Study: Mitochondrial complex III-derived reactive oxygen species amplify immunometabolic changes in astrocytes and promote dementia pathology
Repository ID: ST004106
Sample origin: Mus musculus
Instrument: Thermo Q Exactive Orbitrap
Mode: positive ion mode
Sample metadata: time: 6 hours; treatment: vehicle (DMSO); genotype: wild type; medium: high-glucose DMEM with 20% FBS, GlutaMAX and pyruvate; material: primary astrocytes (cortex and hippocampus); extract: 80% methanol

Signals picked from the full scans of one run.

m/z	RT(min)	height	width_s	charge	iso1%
711.068	10.46	8.8e6	20	1	13
101.071	10.46	8.5e6	7	-	-
709.071	10.46	4.6e6	20	1	12
719.056	10.46	2.2e6	19	-	-
446.053	10.46	2.1e6	20	-	-
444.056	10.46	1.8e6	20	-	-
143.048	10.46	1.5e6	13	-	-
499.056	10.46	1.3e6	19	-	-
387.035	10.46	1.1e6	9	2	41
179.040	10.46	9.5e5	21	-	-
147.087	10.46	8.7e5	16	-	-
554.056	10.46	7.8e5	16	-	-
503.049	10.46	4.9e5	19	-	-
147.098	10.46	4.9e5	11	-	-
785.077	10.46	4.8e5	11	-	-
147.056	10.46	4.8e5	12	-	-
550.061	10.46	4.4e5	18	-	-
126.022	10.48	5.0e7	14	1	2
713.065	10.48	1.1e7	20	-	-
715.062	10.48	8.3e6	20	1	11
340.046	10.48	2.9e6	21	-	-
251.036	10.48	2.4e6	12	-	-
342.043	10.48	1.4e6	20	-	-
497.059	10.48	1.0e6	20	-	-
393.049	10.48	9.9e5	19	-	-
230.044	10.48	8.9e5	18	-	-
285.046	10.48	8.2e5	19	-	-
442.059	10.48	7.5e5	19	-	-
287.043	10.48	6.9e5	16	-	-
450.047	10.48	5.5e5	20	-	-
660.062	10.48	4.8e5	19	-	-
389.056	10.48	4.6e5	20	-	-
338.049	10.50	3.3e6	21	-	-
163.132	10.50	2.7e6	9	-	-
178.071	10.50	2.3e6	19	1	7
177.043	10.50	1.1e6	20	-	-
398.020	10.50	6.9e5	12	1	36
314.032	10.50	6.4e5	14	1	16
283.049	10.50	6.2e5	20	-	-
658.065	10.50	4.4e5	21	-	-
147.076	10.52	1.2e9	15	1	6
130.050	10.52	4.1e8	15	1	0
171.076	10.52	3.7e7	15	1	8
131.053	10.52	2.2e7	15	1	2
84.044	10.52	1.5e7	5	1	4
101.071	10.52	9.8e6	8	1	6
148.073	10.52	9.0e6	15	1	4
448.050	10.52	1.4e6	20	-	-
196.006	10.52	1.1e6	31	-	-
391.053	10.52	9.2e5	21	-	-
225.053	10.52	7.8e5	11	-	-
395.047	10.52	6.3e5	18	-	-
90.055	10.54	6.4e6	15	-	-
714.064	10.54	1.3e6	16	-	-
707.074	10.54	1.1e6	19	1	10
551.060	10.54	6.1e5	15	-	-
169.058	10.56	3.1e6	9	-	-
83.060	10.56	2.8e6	14	-	-
104.070	10.56	2.2e6	8	-	-
310.112	10.56	1.9e6	15	1	14
147.066	10.56	1.8e6	14	-	-
130.042	10.56	6.6e5	14	-	-
555.055	10.56	5.7e5	15	1	56
185.032	10.56	5.3e5	8	-	-
292.102	10.56	5.0e5	18	-	-
152.983	10.56	4.7e5	25	-	-
553.058	10.58	8.3e5	16	-	-
274.091	10.58	7.1e5	15	-	-
721.053	10.58	6.2e5	21	-	-
147.095	10.58	5.2e5	12	-	-
194.009	10.60	1.4e6	28	1	12
170.057	10.60	8.9e5	16	-	-
104.070	10.62	2.4e6	21	1	5
133.060	10.64	7.2e5	4	-	-
147.071	10.66	2.6e6	7	-	-
76.039	10.68	1.7e6	5	-	-
81.045	10.72	7.1e5	5	-	-
133.061	10.76	4.6e6	7	1	4
332.561	10.76	2.4e6	13	2	28
266.123	10.77	5.2e5	13	-	-
120.065	10.79	1.0e7	15	-	-
258.109	10.79	7.3e6	5	1	9
132.076	10.79	4.1e6	5	-	-
104.107	10.79	3.6e6	5	-	-
84.044	10.79	2.1e6	11	-	-
132.102	10.79	1.3e6	9	-	-
180.086	10.79	7.9e5	5	-	-
116.070	10.79	7.9e5	17	-	-
166.086	10.79	7.0e5	6	-	-
182.033	10.79	5.9e5	41	-	-
162.112	10.79	5.1e5	7	-	-
114.066	10.79	4.7e5	5	-	-
664.115	10.81	4.3e6	13	1	26
123.055	10.81	2.9e6	20	1	6
199.056	10.81	6.1e5	9	-	-
76.039	10.83	2.4e7	4	1	3
163.071	10.83	2.7e6	12	-	-
117.066	10.83	2.4e6	4	1	4
76.039	10.85	2.6e7	9	1	2
227.113	10.85	7.2e6	11	1	10
